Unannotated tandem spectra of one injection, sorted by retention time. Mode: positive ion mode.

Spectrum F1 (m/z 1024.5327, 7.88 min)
169.135 9
229.154 11
245.113 38
295.167 67
296.169 12
314.182 17
342.184 11
355.156 20
373.175 21
392.217 59
393.220 14
455.265 13
456.264 11
511.291 30
512.290 17
539.287 100
540.288 36
583.326 40
584.322 12
652.371 44
653.375 16
781.435 11

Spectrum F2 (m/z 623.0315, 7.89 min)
269.938 4
287.952 5
289.944 6
290.928 4
291.940 4
329.961 5
331.954 13
351.959 11
353.958 4
393.971 24
395.968 5
413.978 16
415.974 16
455.990 21
457.985 8
475.993 22
477.990 35
478.994 5
540.007 100
541.011 11
558.017 32
623.034 100

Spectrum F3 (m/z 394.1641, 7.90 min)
103.055 30
107.051 13
131.049 15
155.073 27
156.081 27
167.073 16
168.082 28
169.081 12
180.080 18
185.083 17
197.082 12
210.090 13
246.126 18
258.127 33
288.136 21
292.133 22
304.135 100
305.138 33
316.134 40
330.149 43
334.145 48
394.161 15

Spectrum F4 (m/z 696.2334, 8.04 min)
203.101 12
205.098 8
207.077 7
213.086 9
217.133 6
229.156 10
231.070 7
244.125 11
245.133 7
321.235 6
328.151 10
354.123 7
360.183 6
399.149 6
437.193 6
453.196 32
540.004 9
567.191 16
568.193 7
622.038 21
694.378 6
696.232 100

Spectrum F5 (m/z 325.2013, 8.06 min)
145.044 4
149.098 5
153.055 19
163.112 9
165.041 5
165.097 5
168.088 4
169.132 4
175.120 4
177.069 5
181.050 4
181.119 6
183.056 4
191.104 13
192.111 4
193.114 6
203.067 5
208.105 4
209.115 100
210.122 14
237.114 15
239.119 6

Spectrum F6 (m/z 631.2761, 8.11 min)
183.093 17
184.072 21
185.077 13
187.107 8
188.071 14
213.113 9
223.070 9
229.097 100
229.153 18
241.084 8
244.129 9
255.153 19
257.089 8
257.122 10
258.103 17
283.149 13
301.136 8
303.137 9
325.128 12
356.181 8
358.156 8
374.142 9

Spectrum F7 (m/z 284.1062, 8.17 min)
105.073 6
107.085 5
118.063 6
128.000 9
138.019 6
141.075 6
142.063 5
151.089 10
159.051 6
165.099 6
167.059 41
185.070 100
186.076 21
195.065 5
207.100 7
213.064 33
214.064 12
218.136 5
238.097 22
239.115 14
240.160 5
255.072 6

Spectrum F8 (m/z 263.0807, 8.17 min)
115.054 7
119.047 4
120.076 11
124.043 6
128.106 6
136.076 32
140.050 9
142.061 5
167.060 54
168.065 8
170.058 40
171.061 7
174.110 19
175.115 5
183.092 6
184.096 5
185.071 100
186.075 12
188.069 9
189.071 11
213.071 8
216.030 9

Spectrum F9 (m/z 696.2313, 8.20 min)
203.103 19
229.153 8
230.121 9
243.130 7
244.132 11
245.117 11
267.054 8
290.148 10
298.178 7
300.160 10
324.146 9
354.125 14
358.175 10
381.145 13
453.199 39
464.220 8
548.177 8
567.191 41
568.209 11
622.018 27
694.291 9
696.228 100

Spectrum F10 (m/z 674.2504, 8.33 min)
123.059 8
148.061 14
157.098 7
157.134 7
174.970 7
185.090 19
214.112 7
224.124 7
227.102 7
229.153 24
230.112 10
235.093 27
244.128 10
254.107 7
269.153 7
314.124 17
332.145 100
333.150 15
356.168 9
397.136 8
413.199 7
545.158 9

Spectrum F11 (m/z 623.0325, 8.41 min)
287.947 5
289.943 8
290.925 4
291.939 4
331.954 12
351.959 10
353.954 5
373.965 4
393.970 24
395.968 4
413.975 17
415.972 15
455.986 21
457.985 7
475.993 23
477.989 39
478.996 5
540.005 100
541.011 9
558.017 33
559.018 6
623.032 97

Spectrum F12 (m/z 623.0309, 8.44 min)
269.938 5
289.943 6
291.939 5
311.947 4
331.954 13
333.950 5
351.961 8
353.954 6
373.962 6
393.971 25
413.976 16
415.972 15
455.989 21
457.988 6
475.993 24
477.990 40
478.986 5
540.005 100
541.009 12
558.016 34
559.019 5
623.032 98

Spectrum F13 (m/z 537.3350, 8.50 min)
124.044 5
149.137 5
158.093 5
171.146 6
176.148 5
181.007 5
182.042 10
201.120 8
211.128 5
212.090 5
212.127 5
227.098 5
229.153 11
255.140 5
272.161 6
282.277 9
301.089 5
307.131 6
339.237 5
354.128 10
478.183 5
537.341 100

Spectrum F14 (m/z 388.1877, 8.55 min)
142.062 4
144.080 6
156.084 9
167.053 13
183.091 7
184.075 57
223.064 26
225.043 100
226.044 21
227.033 7
229.096 15
241.124 7
247.016 5
257.054 5
266.996 5
280.162 4
281.110 4
283.030 4
285.006 8
299.063 26
300.072 8
301.058 8

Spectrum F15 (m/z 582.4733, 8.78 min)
102.092 23
123.118 13
128.109 6
130.091 7
190.157 6
197.129 14
205.063 6
209.115 6
217.081 6
229.120 8
259.056 6
283.130 6
311.295 16
312.294 9
322.158 7
324.191 6
332.106 8
368.349 100
369.352 28
436.265 6
558.021 7
582.468 10

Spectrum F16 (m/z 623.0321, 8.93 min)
269.938 4
287.949 4
289.944 6
290.925 4
311.947 4
331.954 12
333.952 4
351.959 8
353.958 4
393.970 20
395.967 5
413.977 13
415.974 12
455.988 22
457.985 6
475.994 21
477.990 33
540.006 100
541.010 13
558.018 33
559.020 5
623.032 92

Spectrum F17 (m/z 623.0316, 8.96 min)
289.944 8
290.928 5
291.939 5
311.946 4
329.960 4
331.955 9
333.951 4
351.962 8
353.955 4
393.971 24
413.978 16
415.972 13
455.989 19
457.985 7
475.995 21
477.989 37
478.988 5
540.006 100
541.010 12
558.017 34
559.021 5
623.033 93

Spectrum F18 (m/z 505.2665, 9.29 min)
123.115 5
124.111 19
132.106 4
136.052 100
137.058 8
138.048 33
158.044 3
162.064 7
164.066 5
183.107 4
186.056 3
211.044 3
216.124 3
218.128 5
220.128 4
222.018 3
253.116 4
256.099 4
297.124 3
461.273 9
462.277 4
485.306 3

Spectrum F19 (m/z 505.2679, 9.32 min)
120.081 5
123.119 6
124.112 35
132.986 4
136.053 100
137.055 7
138.053 20
139.053 5
162.068 7
194.079 4
198.071 5
200.133 4
278.131 5
298.115 4
328.687 4
358.108 5
379.160 4
445.325 4
461.274 6
485.308 9
503.342 6
505.269 9

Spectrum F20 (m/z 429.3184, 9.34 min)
95.086 3
120.001 3
137.069 3
155.018 3
157.014 3
171.020 9
172.098 3
175.152 3
187.072 3
195.112 3
202.070 3
209.126 3
214.070 3
237.115 4
249.161 6
255.117 3
282.091 4
283.098 3
287.011 3
387.198 10
427.292 3
429.321 100

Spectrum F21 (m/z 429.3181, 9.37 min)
137.071 9
149.063 4
164.104 5
171.010 34
172.089 6
179.182 4
182.049 4
182.127 4
183.147 6
193.060 4
209.123 4
219.214 4
227.138 7
233.069 4
249.157 7
251.141 5
254.096 4
258.118 4
267.168 4
270.129 8
387.193 13
429.319 100

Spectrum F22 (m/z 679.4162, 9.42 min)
97.100 2
166.088 2
169.131 2
213.095 2
219.174 3
244.135 2
248.127 2
267.122 3
270.241 2
282.283 3
283.105 2
310.297 2
342.118 2
381.161 2
396.154 1
401.222 2
546.316 2
565.570 2
677.303 2
677.452 3
677.484 3
679.419 100

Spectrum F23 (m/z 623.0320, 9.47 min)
269.936 4
289.942 7
290.926 4
291.937 4
329.957 4
331.953 10
333.948 5
351.959 8
353.954 5
373.966 4
393.969 22
413.976 16
415.972 13
455.989 20
457.983 6
475.994 21
477.989 40
478.991 5
540.006 100
541.007 12
558.017 32
623.031 92

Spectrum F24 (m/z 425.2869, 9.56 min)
97.027 2
102.056 2
135.082 2
159.111 2
171.013 2
177.083 3
182.043 4
184.071 2
188.072 4
195.104 3
235.111 2
244.084 2
247.082 2
249.085 2
252.282 3
315.165 3
324.108 3
324.324 19
332.131 2
336.315 2
364.154 2
425.287 100

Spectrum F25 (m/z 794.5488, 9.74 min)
129.097 5
132.100 17
137.083 4
203.106 5
209.164 4
237.129 3
355.191 3
439.200 8
495.264 69
496.271 26
513.133 3
551.327 100
552.331 39
553.327 10
607.394 69
608.394 39
609.398 6
609.426 7
663.457 67
664.467 24
757.549 4
792.380 5

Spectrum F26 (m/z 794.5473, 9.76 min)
130.093 9
132.101 15
136.064 6
169.093 3
184.070 4
229.154 4
244.133 5
329.013 3
439.196 6
440.205 15
495.265 65
496.271 26
540.171 3
551.332 100
552.332 23
553.323 5
607.394 77
608.396 45
609.400 11
663.451 61
664.457 30
665.457 11

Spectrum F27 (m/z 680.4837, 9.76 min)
215.138 3
229.118 3
327.329 3
383.140 5
384.141 3
409.241 4
439.203 24
440.212 9
495.267 100
496.265 20
497.274 7
551.328 85
552.330 33
553.332 7
607.397 54
608.396 33
609.393 5
635.278 3
663.454 24
664.462 10
677.489 8
678.493 4

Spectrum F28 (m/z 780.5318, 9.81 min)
101.062 5
116.067 7
118.086 22
193.162 4
203.102 7
252.072 4
383.139 5
439.220 11
482.250 6
495.264 68
496.257 17
497.285 5
551.326 100
552.326 38
553.348 7
607.384 94
608.393 34
609.400 7
663.455 55
664.459 40
665.452 5
666.469 5

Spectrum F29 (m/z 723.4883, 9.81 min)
439.201 8
440.201 2
495.264 50
496.269 16
497.271 3
551.328 43
552.331 17
553.329 3
607.388 37
608.395 16
663.455 19
664.454 9
665.463 3
685.436 100
686.438 29

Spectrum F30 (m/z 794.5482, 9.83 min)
130.088 3
132.100 24
136.060 4
439.208 5
440.212 3
495.267 69
496.269 24
497.276 3
551.331 100
552.332 26
553.335 11
607.390 84
608.395 46
609.409 8
663.454 60
664.458 32
665.458 7

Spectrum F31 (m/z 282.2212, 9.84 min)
106.067 1
109.098 2
134.097 66
135.100 5
170.097 2
181.048 2
210.126 8
211.136 19
212.146 4
225.155 1
238.109 3
240.132 1
282.222 100

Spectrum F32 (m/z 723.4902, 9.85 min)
439.203 13
440.210 2
495.267 46
496.269 18
497.274 2
551.329 56
552.335 23
553.333 6
607.390 35
608.395 14
609.391 3
663.453 22
664.453 8
665.459 2
685.438 100
686.443 30
721.517 2

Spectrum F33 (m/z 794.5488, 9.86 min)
129.102 2
130.093 3
132.099 13
136.060 3
439.203 14
440.204 3
495.268 84
496.268 26
497.273 2
551.330 96
552.331 39
553.334 5
607.393 100
608.395 44
609.397 8
663.456 61
664.454 36
665.461 8
794.551 2

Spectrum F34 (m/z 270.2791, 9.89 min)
107.073 10
111.115 7
113.073 8
119.052 6
126.093 10
139.121 7
140.104 14
148.091 14
158.165 6
167.117 14
168.100 34
181.064 6
199.083 6
207.146 13
208.152 11
210.112 6
225.127 7
225.160 100
226.149 24
230.147 17
231.132 9
254.245 12

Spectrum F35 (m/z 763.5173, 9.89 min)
98.072 14
101.071 100
101.107 8
102.070 6
102.092 28
103.064 8
132.100 10
159.093 5
189.085 7
217.127 6
354.151 5
355.077 6
368.163 7
476.985 6
495.267 14
551.333 13
607.401 21
663.471 9
664.462 7
761.288 6
761.353 6
761.545 6

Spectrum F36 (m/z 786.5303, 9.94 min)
105.068 3
120.104 4
123.093 5
124.086 100
125.084 20
126.088 3
127.086 5
195.103 3
311.084 3
462.283 3
495.268 16
496.271 6
497.272 5
551.340 10
552.336 5
607.393 16
608.397 3
609.393 3
610.405 3
663.440 4
663.469 7
665.475 3

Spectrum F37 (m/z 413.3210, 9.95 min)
95.082 4
119.087 10
120.086 4
138.015 4
156.064 5
160.966 4
161.068 5
176.082 5
179.152 8
182.093 4
185.043 14
199.057 6
199.101 7
202.068 4
220.024 5
233.203 4
270.133 13
281.117 6
311.298 4
340.137 4
349.182 4
413.325 100

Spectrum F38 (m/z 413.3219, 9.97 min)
95.052 7
128.065 9
132.101 6
143.073 7
148.086 5
166.093 7
169.022 5
173.118 8
181.080 6
197.094 6
224.131 5
229.150 6
244.069 6
270.132 19
293.139 6
304.124 7
310.178 6
351.107 6
359.222 6
369.175 6
411.314 7
413.322 100

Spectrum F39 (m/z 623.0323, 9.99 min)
269.935 4
287.947 5
289.942 8
291.938 4
329.955 5
331.952 12
351.959 8
353.955 5
373.961 5
393.968 23
395.963 4
413.976 14
415.971 12
455.985 20
457.982 8
475.994 21
477.987 35
478.988 4
540.004 98
541.006 13
558.014 32
623.030 100

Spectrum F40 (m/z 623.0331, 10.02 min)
287.946 7
289.943 6
290.929 6
291.937 5
329.957 4
331.952 9
351.961 8
353.956 4
373.966 4
393.971 24
411.980 4
413.975 14
415.972 14
455.987 17
457.980 6
475.993 20
477.989 39
478.988 6
540.006 100
541.009 14
558.017 33
623.033 99

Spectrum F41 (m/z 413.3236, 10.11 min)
95.084 6
97.032 4
97.069 4
116.063 3
132.098 5
136.063 3
146.044 3
163.029 3
168.064 3
185.040 3
202.064 4
209.074 4
220.104 3
221.085 3
225.091 3
254.112 3
259.142 3
269.136 3
270.137 20
295.118 3
336.132 3
413.323 100

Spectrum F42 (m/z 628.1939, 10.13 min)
167.057 12
223.063 80
224.064 10
225.043 51
226.045 7
281.050 13
285.008 56
286.011 21
299.061 79
300.063 16
301.056 14
303.017 16
341.014 6
355.069 100
356.068 29
357.068 14
359.025 41
360.026 11
361.023 7
371.103 11
373.088 8
625.032 7

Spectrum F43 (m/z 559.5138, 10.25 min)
143.080 5
152.035 5
156.021 4
185.094 6
209.121 5
213.049 5
217.138 10
227.100 5
229.158 12
254.118 5
265.006 4
284.154 4
293.032 4
347.138 8
383.120 4
403.197 11
452.231 4
496.230 6
516.339 6
517.278 6
557.196 4
559.518 100

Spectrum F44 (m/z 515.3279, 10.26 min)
103.128 7
132.099 7
149.019 7
182.043 7
183.084 7
197.037 11
210.224 8
215.048 7
216.020 7
222.063 10
259.103 7
291.079 49
292.082 10
300.092 6
327.088 8
329.128 7
347.140 100
348.150 11
403.202 90
404.204 37
459.261 9
512.495 7

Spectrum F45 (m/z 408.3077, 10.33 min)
103.042 5
105.068 6
136.069 10
150.091 13
151.094 16
164.103 25
171.013 6
178.120 38
179.129 6
192.135 14
206.151 14
221.175 13
224.125 12
225.125 5
248.165 6
250.177 100
251.179 21
252.193 8
266.174 34
294.166 5
346.182 5
362.216 5

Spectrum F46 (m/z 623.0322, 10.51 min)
247.932 4
287.950 5
289.943 8
329.960 5
331.954 12
333.950 4
351.963 7
353.956 7
393.973 24
395.966 5
413.977 15
415.973 13
455.988 21
457.985 5
475.995 24
477.989 42
478.985 5
540.007 100
541.009 12
558.016 30
559.015 5
623.032 92

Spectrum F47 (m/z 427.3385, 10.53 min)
95.082 7
114.056 6
132.108 6
171.011 8
178.052 8
181.081 6
182.044 7
194.085 9
206.142 5
208.068 6
219.109 8
222.010 6
226.167 6
231.221 5
240.019 6
252.099 6
264.167 6
267.115 7
270.137 7
315.097 6
425.289 14
427.339 100

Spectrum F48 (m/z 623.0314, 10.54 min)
269.935 5
287.950 3
289.941 7
291.939 4
329.958 5
331.953 12
351.960 7
353.954 4
393.970 22
395.964 4
413.975 14
415.972 13
416.969 3
455.984 19
457.983 5
475.995 24
477.991 40
478.985 4
540.006 94
541.010 12
558.017 35
623.033 100

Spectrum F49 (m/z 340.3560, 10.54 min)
95.088 3
102.092 4
123.049 3
134.094 24
135.099 3
146.023 2
181.088 3
200.199 4
209.190 3
214.217 6
225.038 3
264.736 3
266.192 5
267.199 13
268.206 4
282.221 3
292.122 4
293.179 5
294.158 5
338.284 100
338.349 2
340.356 84

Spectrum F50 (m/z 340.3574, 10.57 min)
100.076 4
109.099 4
116.106 4
123.118 5
134.095 34
137.095 4
205.095 4
222.058 5
228.232 5
242.259 6
256.142 5
266.133 5
267.199 9
280.242 4
284.083 4
296.117 5
338.206 4
338.282 100
340.356 90

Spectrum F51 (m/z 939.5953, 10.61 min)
149.029 3
298.095 3
408.211 4
415.194 8
471.235 7
472.245 7
527.298 8
528.307 9
529.269 3
620.295 3
676.364 3
677.358 3
694.411 3
939.597 100

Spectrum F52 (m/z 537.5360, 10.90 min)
182.044 3
239.093 3
281.296 12
282.279 100
283.283 15
284.291 3
299.305 13
300.308 3

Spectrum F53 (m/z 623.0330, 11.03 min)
125.992 5
287.948 5
289.943 8
329.959 6
331.952 12
333.952 5
351.962 9
353.955 5
393.974 23
413.975 14
415.976 12
416.962 5
455.990 18
457.984 6
475.995 21
477.989 43
478.993 4
540.006 96
541.008 13
558.022 27
559.034 5
623.031 100

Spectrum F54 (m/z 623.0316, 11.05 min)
287.945 7
289.941 8
290.928 5
291.935 5
329.955 5
331.952 13
333.949 6
351.959 11
353.956 8
373.961 5
393.970 24
413.974 15
415.968 17
455.984 19
457.981 6
475.992 27
477.988 41
540.006 100
541.006 12
558.017 33
559.016 7
623.030 100

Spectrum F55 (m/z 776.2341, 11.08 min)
167.054 25
223.063 53
224.060 7
225.043 24
281.051 11
285.009 31
286.011 8
297.078 10
299.061 71
300.059 10
301.053 8
303.017 17
355.069 100
356.073 27
357.064 25
359.027 58
360.025 13
361.030 7
371.103 21
372.090 8
373.080 15
429.083 20

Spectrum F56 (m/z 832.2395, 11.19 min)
167.056 40
221.086 9
225.042 28
239.094 74
240.096 16
281.054 13
285.008 16
299.061 68
300.060 20
301.059 11
303.018 10
344.974 10
355.069 100
356.069 33
357.069 25
359.027 33
360.029 11
373.082 11
415.036 18
416.037 8
418.992 9
429.088 16

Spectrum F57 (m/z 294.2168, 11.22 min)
125.071 17
130.061 9
132.082 7
134.094 13
137.071 18
147.055 6
151.089 6
158.064 14
159.063 7
162.090 9
166.080 6
201.104 12
221.164 36
239.144 6
247.106 7
247.141 31
248.147 8
249.159 100
250.163 12
252.121 7
292.200 10
294.215 34

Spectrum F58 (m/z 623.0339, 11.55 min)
226.004 6
248.975 6
269.936 6
289.943 15
290.926 5
309.959 5
331.951 11
351.963 13
353.953 5
393.971 19
413.979 11
415.978 18
455.986 28
457.984 9
475.993 15
477.985 35
478.980 6
540.008 100
541.008 10
558.021 38
559.015 7
623.033 85

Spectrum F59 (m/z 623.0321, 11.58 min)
125.988 7
289.942 7
329.955 6
331.955 11
333.950 6
351.953 14
352.941 8
373.966 6
391.967 7
393.970 21
413.972 17
415.975 17
455.987 19
457.980 6
475.999 23
477.990 48
519.992 7
540.003 88
541.006 14
558.016 34
621.420 6
623.033 100

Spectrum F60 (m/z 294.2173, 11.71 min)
109.040 9
125.069 38
131.071 7
137.070 22
147.063 6
158.063 13
159.065 9
162.091 10
164.107 8
165.103 10
191.118 8
193.132 17
201.102 10
221.165 51
222.166 8
247.144 36
248.148 13
249.158 100
250.156 21
251.168 8
255.164 6
294.214 46

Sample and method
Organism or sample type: Cutibacterium acnes
Acquired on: maXis
Run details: extract: methanol-water (4:1); material: culture supernatant; treatment: monoculture; medium: BHI broth, anaerobic; strain: KPA171202; time: day 9
Dataset: C.acnes and S.aureus BHI coculture
Repository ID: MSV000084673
